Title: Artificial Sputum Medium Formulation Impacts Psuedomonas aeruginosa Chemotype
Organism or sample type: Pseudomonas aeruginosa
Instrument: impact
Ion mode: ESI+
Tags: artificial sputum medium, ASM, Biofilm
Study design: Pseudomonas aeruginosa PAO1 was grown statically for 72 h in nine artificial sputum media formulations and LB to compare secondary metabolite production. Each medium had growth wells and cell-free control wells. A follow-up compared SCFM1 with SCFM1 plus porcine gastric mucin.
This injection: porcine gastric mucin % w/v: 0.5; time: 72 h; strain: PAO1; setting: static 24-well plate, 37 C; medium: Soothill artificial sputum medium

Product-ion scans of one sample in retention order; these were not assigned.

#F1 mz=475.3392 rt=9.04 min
# peak_mz	Int. [%]
83.0877	4
97.0654	6
175.0638	4
184.0729	4
195.0982	100
196.1019	15
197.0760	4
250.0631	7
251.0472	10
303.2320	7
306.1210	8
307.1070	16
308.1152	7
309.2852	4
331.2043	4
362.1893	16
363.1711	8
415.2867	5
419.2415	4
473.3201	4
473.4136	5
475.3346	6

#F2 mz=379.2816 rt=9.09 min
# peak_mz	Int. [%]
95.0870	5
135.0618	5
143.0172	17
144.0228	5
159.0688	4
167.0146	5
172.0778	4
175.0416	5
184.0708	9
195.0601	5
198.0886	4
210.0519	5
219.0630	4
238.1222	5
249.1301	5
252.0962	6
307.0834	5
318.2404	5
323.1967	7
331.1813	5
356.1453	5
379.2826	100

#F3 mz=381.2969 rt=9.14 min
# peak_mz	Int. [%]
85.0667	26
109.1024	11
122.0954	11
123.0450	10
123.1201	12
140.0695	12
140.9930	10
143.0170	10
147.0440	16
159.0661	20
172.0694	10
184.0758	18
191.0681	11
205.1208	10
207.1006	11
253.1095	13
278.1448	14
283.2412	11
332.2998	11
351.2066	12
366.3005	10
381.2975	100

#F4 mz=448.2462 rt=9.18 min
# peak_mz	Int. [%]
123.0819	5
137.0911	5
150.0934	5
152.0516	6
166.0435	4
168.1006	4
170.0804	5
176.1119	4
182.0865	5
214.1582	5
222.0606	5
229.1090	4
267.1214	8
289.1961	7
310.3477	4
388.2527	4
389.1317	4
439.3669	5
446.2590	5
446.3082	8
446.3456	5
448.2441	100

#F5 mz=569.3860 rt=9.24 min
# peak_mz	Int. [%]
95.0870	7
132.0689	7
188.0893	7
242.1507	7
260.1639	66
261.1650	14
268.0610	7
270.1850	16
272.2008	10
279.1930	87
280.1958	10
312.1027	6
312.1800	90
313.1833	23
328.1369	8
329.1755	100
330.1128	8
330.1794	18
331.1147	7
332.1330	7
550.4333	7
569.3835	61

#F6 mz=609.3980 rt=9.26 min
# peak_mz	Int. [%]
231.1700	14
264.2682	15
269.1345	11
279.1569	10
284.1641	14
297.1680	43
308.1874	10
325.1996	25
335.2250	19
353.2398	17
439.2682	15
449.2912	19
467.2949	28
468.3003	11
477.3167	18
525.8948	16
526.8994	17
527.8975	13
543.9049	15
561.9229	14
571.3605	17
609.4011	100

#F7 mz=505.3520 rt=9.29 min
# peak_mz	Int. [%]
97.1010	4
107.0843	5
121.0997	6
125.0949	4
149.0941	5
177.1284	4
195.0993	5
211.0926	100
212.0966	13
225.1109	5
251.1270	7
255.1245	4
260.1609	5
269.1758	4
307.1552	6
317.2447	5
319.2534	6
365.7161	4
433.2465	5
486.3643	4
503.3299	8
505.3488	21

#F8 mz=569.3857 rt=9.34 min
# peak_mz	Int. [%]
133.0858	6
159.0674	8
242.1536	7
258.1484	6
258.1738	6
260.1647	100
261.1691	7
268.1695	7
271.1922	5
277.1758	44
278.1790	6
279.1928	47
280.1958	8
286.1787	5
288.1924	8
312.1778	24
313.1823	19
327.1590	24
329.1751	41
330.1786	6
567.3732	10
569.3911	21

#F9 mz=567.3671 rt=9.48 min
# peak_mz	Int. [%]
217.1049	7
260.1639	100
261.1670	27
268.1706	7
272.1999	8
277.1754	48
278.1833	9
279.1937	22
280.1927	8
282.2868	8
284.1655	18
285.1690	10
286.1774	24
288.1949	22
289.1976	13
310.3103	8
327.1620	16
329.1782	29
529.8884	8
548.4106	7
565.3688	7
567.3697	38

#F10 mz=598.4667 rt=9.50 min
# peak_mz	Int. [%]
154.1221	6
155.1083	3
166.1223	5
168.1380	3
172.1326	4
184.1332	6
186.1491	6
210.1471	3
222.1484	5
240.1589	11
258.1692	73
259.1715	11
260.1732	3
340.3221	5
352.3211	11
353.3239	5
354.3335	4
378.3386	3
408.3475	5
426.3568	46
427.3607	8
598.4678	100

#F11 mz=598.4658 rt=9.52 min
# peak_mz	Int. [%]
86.0600	3
154.1217	9
155.1053	4
166.1222	11
168.1375	5
172.1319	6
184.1331	12
186.1478	8
210.1492	4
222.1485	4
228.1573	3
240.1592	13
258.1687	86
259.1710	12
340.3203	6
352.3197	12
390.3390	4
408.3479	7
426.3564	44
427.3611	13
428.3665	3
598.4661	100

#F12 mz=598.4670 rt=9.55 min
# peak_mz	Int. [%]
154.1244	3
155.1060	4
166.1225	4
172.1325	6
184.1323	11
186.1484	6
240.1579	11
258.1688	82
259.1717	10
270.1866	3
286.1776	3
317.2434	3
340.3218	6
352.3204	9
353.3202	4
378.3381	3
408.3437	5
426.3572	35
427.3611	11
428.3639	6
596.4343	3
598.4662	100
